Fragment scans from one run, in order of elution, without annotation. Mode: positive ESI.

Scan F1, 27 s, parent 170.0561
112.086 | 62
119.044 | 24
124.024 | 53
125.023 | 49
133.007 | 69
136.074 | 100
141.036 | 64
146.994 | 71
151.031 | 67
152.010 | 53
152.026 | 60
161.094 | 80
163.070 | 87

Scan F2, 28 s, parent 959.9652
136.059 | 17
166.079 | 8
184.875 | 9
229.999 | 9
231.064 | 10
348.070 | 58
386.046 | 11
404.880 | 10
506.083 | 9
572.033 | 10
613.178 | 8
615.147 | 8
751.484 | 8
959.965 | 100

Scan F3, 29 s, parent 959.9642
132.073 | 8
136.058 | 16
147.077 | 9
182.079 | 20
231.044 | 9
250.055 | 10
252.953 | 8
258.118 | 10
348.070 | 32
349.066 | 10
366.070 | 8
370.062 | 13
442.962 | 11
959.957 | 100

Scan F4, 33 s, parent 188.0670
88.046 | 5
98.975 | 28
104.051 | 6
116.012 | 6
118.033 | 6
120.079 | 7
141.954 | 7
143.003 | 7
143.112 | 5
161.014 | 8
178.980 | 5
188.068 | 100

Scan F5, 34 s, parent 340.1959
86.097 | 33
132.100 | 100
133.104 | 17
166.043 | 5
166.087 | 4
176.088 | 11
207.053 | 4
209.096 | 5
209.994 | 4
220.025 | 6
261.202 | 4
298.033 | 6
322.046 | 4
338.184 | 8

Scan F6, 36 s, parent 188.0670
84.079 | 9
86.975 | 9
98.960 | 8
98.973 | 13
100.989 | 6
110.071 | 8
133.004 | 7
135.001 | 7
141.957 | 7
143.001 | 16
159.013 | 6
162.014 | 7
164.023 | 9
188.067 | 100

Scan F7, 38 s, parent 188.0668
86.094 | 20
98.974 | 43
112.032 | 5
122.970 | 5
126.094 | 8
141.997 | 8
142.997 | 6
143.988 | 9
144.003 | 7
168.987 | 6
171.150 | 9
181.038 | 9
188.066 | 100

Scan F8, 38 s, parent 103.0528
102.033 | 9
102.055 | 14
102.119 | 5
103.054 | 100

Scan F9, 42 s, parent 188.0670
91.052 | 8
98.974 | 19
116.989 | 9
128.983 | 9
129.088 | 11
130.047 | 6
131.003 | 7
140.999 | 6
143.125 | 7
161.007 | 20
163.022 | 9
165.000 | 10
171.117 | 7
188.068 | 100

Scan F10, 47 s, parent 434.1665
126.057 | 9
137.045 | 100
138.048 | 7
166.047 | 5
173.092 | 10
198.072 | 10
200.944 | 6
204.084 | 11
215.100 | 8
217.772 | 6
232.120 | 11
240.981 | 5
269.091 | 16
270.085 | 5

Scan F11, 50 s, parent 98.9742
98.065 | 5
98.359 | 4
98.975 | 100
99.115 | 5

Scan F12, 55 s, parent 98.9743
97.990 | 10
98.097 | 5
98.972 | 100
99.043 | 7

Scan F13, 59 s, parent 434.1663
120.046 | 3
127.093 | 3
137.044 | 100
138.048 | 11
164.005 | 2
197.057 | 2
228.937 | 2
250.098 | 2
269.087 | 20
270.089 | 5
272.107 | 3
346.012 | 2
352.956 | 3
390.206 | 2

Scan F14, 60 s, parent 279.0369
98.975 | 22
104.052 | 15
116.989 | 5
120.077 | 11
121.036 | 12
150.058 | 7
158.996 | 20
163.059 | 100
177.005 | 19
191.015 | 8
195.017 | 10
209.031 | 8
237.029 | 10
252.000 | 6

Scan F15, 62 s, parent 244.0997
113.096 | 6
120.079 | 49
130.979 | 6
132.959 | 7
133.952 | 6
142.950 | 10
155.973 | 6
156.981 | 7
158.975 | 13
166.083 | 100
173.983 | 9
176.982 | 7
202.053 | 7
204.973 | 6

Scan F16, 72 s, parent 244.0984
106.964 | 7
120.079 | 82
121.083 | 14
125.990 | 11
140.002 | 19
142.960 | 9
155.974 | 15
158.967 | 13
158.997 | 11
166.086 | 100
167.092 | 11
173.988 | 15
179.082 | 7
204.977 | 10

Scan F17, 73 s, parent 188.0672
84.958 | 4
86.095 | 11
98.973 | 18
100.981 | 2
116.987 | 8
118.981 | 2
129.972 | 3
130.084 | 2
132.103 | 9
143.116 | 7
160.971 | 3
161.009 | 4
165.003 | 3
188.065 | 100

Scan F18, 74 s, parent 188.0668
98.973 | 11
116.988 | 3
117.053 | 2
128.990 | 2
132.108 | 5
134.995 | 2
140.963 | 2
141.954 | 3
143.117 | 5
158.008 | 2
161.009 | 2
164.978 | 3
182.117 | 2
188.068 | 100

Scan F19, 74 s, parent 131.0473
84.959 | 3
92.012 | 4
103.053 | 100
104.045 | 5
113.949 | 5
131.049 | 33

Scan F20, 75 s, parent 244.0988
85.055 | 16
98.977 | 16
120.079 | 87
121.082 | 18
132.064 | 52
132.103 | 17
150.971 | 20
155.976 | 21
166.086 | 100
167.086 | 25
173.984 | 16
182.935 | 18
195.007 | 18
200.985 | 15

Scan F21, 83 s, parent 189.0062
86.094 | 39
98.975 | 100
100.991 | 22
116.985 | 32
132.101 | 69
132.993 | 14
143.001 | 14
143.117 | 66
144.119 | 15
159.973 | 14
161.014 | 31
165.005 | 55
171.100 | 20
189.006 | 93

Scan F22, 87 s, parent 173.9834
84.958 | 36
128.015 | 36
128.985 | 34
129.019 | 17
132.941 | 13
132.958 | 43
142.951 | 16
146.029 | 13
146.996 | 31
150.966 | 28
155.947 | 14
155.970 | 62
156.976 | 28
173.982 | 100

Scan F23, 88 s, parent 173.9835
84.960 | 11
86.003 | 8
128.014 | 28
128.970 | 9
128.985 | 12
132.957 | 100
142.953 | 23
145.035 | 11
150.964 | 20
155.973 | 83
156.051 | 9
156.960 | 20
165.003 | 16
173.986 | 69

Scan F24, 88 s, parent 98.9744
98.975 | 100
99.087 | 2

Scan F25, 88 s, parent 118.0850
98.976 | 14
118.085 | 100

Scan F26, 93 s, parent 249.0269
98.975 | 22
131.001 | 9
135.005 | 10
136.063 | 30
142.948 | 10
175.116 | 10
189.008 | 83
206.955 | 12
207.013 | 100
208.020 | 15
208.883 | 13
208.963 | 13
212.091 | 20
231.101 | 10

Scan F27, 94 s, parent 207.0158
86.987 | 21
98.974 | 57
100.018 | 26
132.013 | 27
142.030 | 35
146.023 | 43
160.039 | 25
161.015 | 29
177.989 | 26
178.048 | 22
185.994 | 21
188.039 | 33
189.008 | 30
207.018 | 100

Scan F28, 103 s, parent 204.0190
98.974 | 65
132.958 | 21
133.020 | 13
142.957 | 21
143.001 | 15
158.972 | 100
158.991 | 31
162.019 | 24
162.989 | 20
176.985 | 56
177.054 | 14
177.986 | 15
179.040 | 13
180.996 | 13

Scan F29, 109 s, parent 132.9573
86.096 | 100
87.096 | 12
90.944 | 9
113.957 | 12
114.945 | 13
131.002 | 10
132.956 | 44

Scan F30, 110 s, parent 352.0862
97.029 | 28
112.049 | 100
113.053 | 18
121.855 | 8
124.991 | 8
165.087 | 9
178.068 | 8
178.986 | 9
179.988 | 8
187.110 | 10
276.051 | 10
278.017 | 8
313.199 | 9
345.126 | 12

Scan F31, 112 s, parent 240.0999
124.969 | 5
132.973 | 5
136.013 | 8
136.107 | 4
141.065 | 5
152.996 | 6
158.012 | 14
174.028 | 4
180.988 | 5
196.111 | 5
196.998 | 6
212.101 | 6
218.034 | 7
240.100 | 100

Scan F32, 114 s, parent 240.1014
110.102 | 6
119.086 | 7
130.069 | 6
141.000 | 6
150.987 | 6
151.972 | 8
158.995 | 13
176.106 | 7
182.948 | 6
200.025 | 8
203.114 | 8
218.030 | 7
221.031 | 8
240.102 | 100

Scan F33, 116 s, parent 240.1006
122.016 | 5
127.046 | 4
138.962 | 4
140.000 | 5
158.010 | 4
173.975 | 5
177.050 | 8
199.010 | 6
202.079 | 5
203.983 | 6
212.107 | 4
216.028 | 6
218.030 | 5
240.102 | 100

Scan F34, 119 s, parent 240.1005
98.974 | 11
129.071 | 3
132.052 | 5
133.089 | 4
134.928 | 3
166.058 | 3
176.991 | 3
183.076 | 3
200.021 | 2
202.991 | 3
212.065 | 3
212.102 | 2
221.054 | 6
240.101 | 100

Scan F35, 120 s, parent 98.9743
97.969 | 4
98.975 | 100

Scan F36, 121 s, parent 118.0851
98.974 | 10
118.084 | 100

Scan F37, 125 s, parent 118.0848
85.987 | 6
118.085 | 100

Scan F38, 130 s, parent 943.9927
217.064 | 5
265.085 | 5
340.934 | 4
394.022 | 4
456.506 | 4
463.382 | 5
475.992 | 4
592.952 | 5
597.484 | 4
603.385 | 4
610.908 | 4
703.849 | 4
907.616 | 4
943.997 | 100

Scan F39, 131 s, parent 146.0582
84.957 | 24
85.026 | 8
98.974 | 43
102.056 | 6
116.984 | 30
117.984 | 5
118.064 | 40
119.029 | 4
130.051 | 5
130.084 | 14
132.998 | 7
134.971 | 8
134.987 | 5
146.058 | 100

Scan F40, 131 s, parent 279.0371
81.066 | 18
98.973 | 54
116.979 | 25
120.079 | 80
128.982 | 24
158.996 | 43
177.004 | 100
177.027 | 19
179.007 | 28
195.018 | 30
207.010 | 18
209.033 | 21
237.028 | 22
251.142 | 23

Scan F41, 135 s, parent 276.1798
85.027 | 18
98.973 | 16
155.973 | 16
158.872 | 11
162.976 | 10
173.985 | 14
184.944 | 12
189.003 | 14
195.015 | 15
207.006 | 23
209.988 | 12
214.988 | 16
274.107 | 13
276.179 | 100

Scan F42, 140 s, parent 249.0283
98.975 | 30
104.049 | 11
132.956 | 33
136.062 | 100
137.045 | 11
146.999 | 11
160.975 | 11
161.011 | 25
176.980 | 14
188.983 | 15
189.011 | 29
191.977 | 11
207.015 | 66
247.125 | 13

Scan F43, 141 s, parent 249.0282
98.972 | 19
128.984 | 13
136.060 | 54
137.044 | 9
142.999 | 9
144.005 | 8
162.021 | 14
178.986 | 9
189.005 | 92
202.032 | 9
207.017 | 100
224.993 | 8
234.964 | 11
247.170 | 9

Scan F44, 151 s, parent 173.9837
83.023 | 12
86.005 | 16
100.989 | 20
115.045 | 12
121.978 | 14
128.014 | 24
128.982 | 13
132.010 | 27
132.958 | 69
142.950 | 20
150.965 | 28
155.974 | 100
165.006 | 21
173.985 | 53

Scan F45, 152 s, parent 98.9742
98.948 | 3
98.974 | 100

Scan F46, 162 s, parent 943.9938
188.072 | 11
221.944 | 3
227.077 | 5
228.081 | 3
281.008 | 4
719.008 | 3
760.021 | 4
769.361 | 4
793.884 | 5
851.929 | 3
857.876 | 4
905.991 | 3
929.244 | 3
943.983 | 100

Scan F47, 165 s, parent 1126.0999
118.063 | 2
146.060 | 3
171.066 | 2
188.069 | 42
189.074 | 4
196.008 | 1
203.059 | 1
205.096 | 100
206.100 | 11
453.947 | 1
707.588 | 1
922.008 | 37
923.008 | 6
924.027 | 1

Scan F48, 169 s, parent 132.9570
86.097 | 69
100.942 | 20
116.057 | 19
128.984 | 21
132.958 | 100

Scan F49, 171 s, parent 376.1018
136.062 | 99
144.076 | 10
146.059 | 22
155.082 | 11
188.071 | 41
202.122 | 12
205.098 | 30
220.964 | 11
243.036 | 15
255.144 | 11
302.010 | 11
319.033 | 10
334.035 | 11
376.103 | 100

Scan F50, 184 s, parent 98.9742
77.995 | 12
82.995 | 7
87.003 | 19
98.974 | 100

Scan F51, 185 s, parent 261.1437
84.041 | 16
86.094 | 15
98.974 | 100
125.108 | 17
132.008 | 14
140.001 | 22
158.011 | 17
158.996 | 48
177.004 | 64
192.050 | 16
200.024 | 25
237.029 | 15
242.144 | 16
244.108 | 15

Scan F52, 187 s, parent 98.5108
87.001 | 48
87.996 | 41
96.008 | 100

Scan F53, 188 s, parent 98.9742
87.003 | 22
96.006 | 17
96.116 | 13
98.974 | 100

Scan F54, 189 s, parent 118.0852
98.973 | 13
101.007 | 7
118.084 | 100

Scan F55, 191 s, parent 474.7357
129.099 | 31
136.068 | 11
162.021 | 21
185.165 | 38
213.157 | 26
220.094 | 12
291.180 | 9
413.084 | 9
465.718 | 12
472.257 | 11
472.274 | 13
473.119 | 11
473.232 | 37
474.736 | 100

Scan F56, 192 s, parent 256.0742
111.985 | 6
112.050 | 100
113.052 | 13
130.973 | 4
142.953 | 4
155.972 | 18
173.985 | 6
175.112 | 6
190.058 | 12
191.967 | 6
214.978 | 7
215.992 | 4
236.040 | 4
254.116 | 8

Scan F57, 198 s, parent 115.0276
91.949 | 100
97.990 | 76
111.996 | 92

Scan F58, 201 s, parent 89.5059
77.998 | 11
86.969 | 11
87.002 | 100

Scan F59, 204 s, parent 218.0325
84.078 | 57
86.096 | 92
98.973 | 60
116.986 | 64
118.084 | 100
129.975 | 55
133.834 | 66
144.077 | 55
159.000 | 57
175.119 | 77
175.959 | 64
176.985 | 57
180.958 | 62
195.011 | 68

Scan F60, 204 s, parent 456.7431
129.099 | 29
166.061 | 10
176.118 | 10
203.111 | 7
237.133 | 29
244.129 | 7
276.148 | 11
293.133 | 8
347.188 | 8
350.215 | 8
397.224 | 9
454.749 | 10
455.194 | 9
456.743 | 100

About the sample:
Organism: Mus musculus
MS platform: maXis
Data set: CalTech murine model autism study
